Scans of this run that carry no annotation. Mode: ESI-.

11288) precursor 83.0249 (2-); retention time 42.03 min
1) 53.794 0.01
2) 58.915 0.01
3) 59.370 0.01
4) 60.735 0.01
5) 65.014 0.11
6) 65.998 0.03
7) 66.959 0.01
8) 68.001 0.05
9) 71.904 0.01
10) 78.469 0.01
11) 78.720 0.01
12) 81.034 0.01
13) 83.025 1.00
14) 87.066 0.01
15) 87.397 0.01
16) 87.596 0.01
17) 87.826 0.01
18) 90.019 0.01
19) 90.200 0.01
20) 90.509 0.01
21) 94.510 0.01
22) 96.872 0.01

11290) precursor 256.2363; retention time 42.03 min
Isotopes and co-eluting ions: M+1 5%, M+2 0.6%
1) 256.236 1.00

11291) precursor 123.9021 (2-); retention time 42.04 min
1) 74.096 0.01
2) 82.030 0.01
3) 82.041 0.01
4) 91.633 0.01
5) 123.902 1.00

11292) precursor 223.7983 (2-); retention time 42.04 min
1) 123.902 1.00
2) 125.900 0.90
3) 223.798 0.29

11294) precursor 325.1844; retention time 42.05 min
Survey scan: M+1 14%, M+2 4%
1) 183.012 0.05
2) 325.184 1.00

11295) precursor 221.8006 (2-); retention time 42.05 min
1) 123.902 1.00
2) 221.801 0.13

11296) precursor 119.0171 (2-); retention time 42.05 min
1) 60.975 0.03
2) 76.970 0.39
3) 94.981 0.13
4) 101.007 0.04
5) 117.002 0.02
6) 119.017 1.00
7) 137.028 0.02

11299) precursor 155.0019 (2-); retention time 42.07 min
1) 55.685 0.18
2) 57.551 0.18
3) 58.206 0.16
4) 61.749 0.15
5) 65.602 0.16
6) 72.592 0.23
7) 74.577 0.18
8) 76.554 0.19
9) 80.962 0.17
10) 88.415 0.19
11) 88.494 0.18
12) 88.561 0.18
13) 90.769 0.17
14) 95.050 0.51
15) 102.909 0.18
16) 111.082 0.37
17) 113.061 1.00
18) 137.061 0.38
19) 162.143 0.21
20) 172.958 0.92

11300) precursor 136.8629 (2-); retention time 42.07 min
1) 59.013 0.07
2) 92.977 0.07
3) 93.035 0.02
4) 94.981 0.01
5) 136.863 1.00

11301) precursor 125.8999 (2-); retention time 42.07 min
1) 125.900 1.00

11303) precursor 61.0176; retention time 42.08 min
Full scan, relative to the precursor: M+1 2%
1) 60.993 0.01
2) 61.018 1.00

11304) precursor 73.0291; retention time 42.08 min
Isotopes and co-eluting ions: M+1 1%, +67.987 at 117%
1) 66.968 0.01
2) 69.654 0.01
3) 73.029 1.00

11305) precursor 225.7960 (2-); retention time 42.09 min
1) 123.902 0.27
2) 125.900 1.00
3) 127.897 0.27
4) 225.796 0.25

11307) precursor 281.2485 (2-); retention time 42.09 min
1) 70.357 0.01
2) 75.414 0.01
3) 81.401 0.01
4) 128.606 0.01
5) 146.427 0.01
6) 183.913 0.01
7) 230.709 0.01
8) 264.884 0.01
9) 281.249 1.00

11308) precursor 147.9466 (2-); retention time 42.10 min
1) 103.957 1.00

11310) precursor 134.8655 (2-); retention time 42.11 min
1) 134.865 1.00
2) 135.045 0.01

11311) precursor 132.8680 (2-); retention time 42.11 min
1) 115.004 0.01
2) 132.868 1.00

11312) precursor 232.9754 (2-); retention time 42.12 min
1) 59.013 1.00
2) 188.986 0.07
3) 214.914 0.05

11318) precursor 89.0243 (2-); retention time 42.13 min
1) 58.976 0.02
2) 59.013 0.06
3) 63.370 0.02
4) 65.415 0.02
5) 74.742 0.02
6) 79.093 0.02
7) 89.024 1.00
8) 98.819 0.02

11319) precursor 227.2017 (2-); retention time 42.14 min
1) 59.013 0.07
2) 125.900 0.21
3) 127.897 0.26
4) 175.492 0.01
5) 227.202 1.00
6) 244.961 0.01

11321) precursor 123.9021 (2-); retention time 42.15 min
1) 74.095 0.01
2) 123.902 1.00

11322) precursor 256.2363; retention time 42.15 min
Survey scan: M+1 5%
1) 256.236 1.00

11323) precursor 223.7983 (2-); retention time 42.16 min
1) 123.902 1.00
2) 125.900 0.86
3) 223.798 0.28

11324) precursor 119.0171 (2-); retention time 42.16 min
1) 60.975 0.03
2) 76.970 0.40
3) 94.981 0.12
4) 101.006 0.03
5) 117.001 0.02
6) 119.017 1.00
7) 137.028 0.02

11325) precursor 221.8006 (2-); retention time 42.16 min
1) 123.902 1.00
2) 221.801 0.15

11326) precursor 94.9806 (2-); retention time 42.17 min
1) 76.970 1.00
2) 94.981 0.49

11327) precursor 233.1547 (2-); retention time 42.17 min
1) 59.013 1.00
2) 141.002 0.04
3) 188.985 0.05
4) 214.914 0.08
5) 233.155 0.90
6) 238.996 0.05

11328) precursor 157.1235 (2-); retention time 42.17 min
1) 59.013 0.06
2) 91.632 0.03
3) 91.634 0.02
4) 97.066 0.06
5) 112.923 0.38
6) 113.061 0.02
7) 113.097 0.08
8) 139.077 0.10
9) 141.891 0.02
10) 142.891 0.02
11) 157.124 1.00

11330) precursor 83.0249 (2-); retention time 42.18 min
1) 50.496 0.03
2) 51.604 0.03
3) 52.239 0.03
4) 52.899 0.03
5) 54.489 0.03
6) 59.993 0.03
7) 60.818 0.03
8) 60.955 0.03
9) 64.187 0.03
10) 65.014 0.06
11) 65.744 0.03
12) 66.959 0.06
13) 68.001 0.07
14) 75.407 0.04
15) 81.034 0.06
16) 83.025 1.00
17) 104.380 0.04

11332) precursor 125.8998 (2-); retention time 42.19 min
1) 71.431 0.01
2) 125.900 1.00

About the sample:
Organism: Mus musculus
Instrument: Thermo Exactive Plus Orbitrap
Treatment: LPS
Method: HILIC, negative mode
Material: bone marrow-derived macrophages
Time: 9 h
Genotype: wild type
Sample: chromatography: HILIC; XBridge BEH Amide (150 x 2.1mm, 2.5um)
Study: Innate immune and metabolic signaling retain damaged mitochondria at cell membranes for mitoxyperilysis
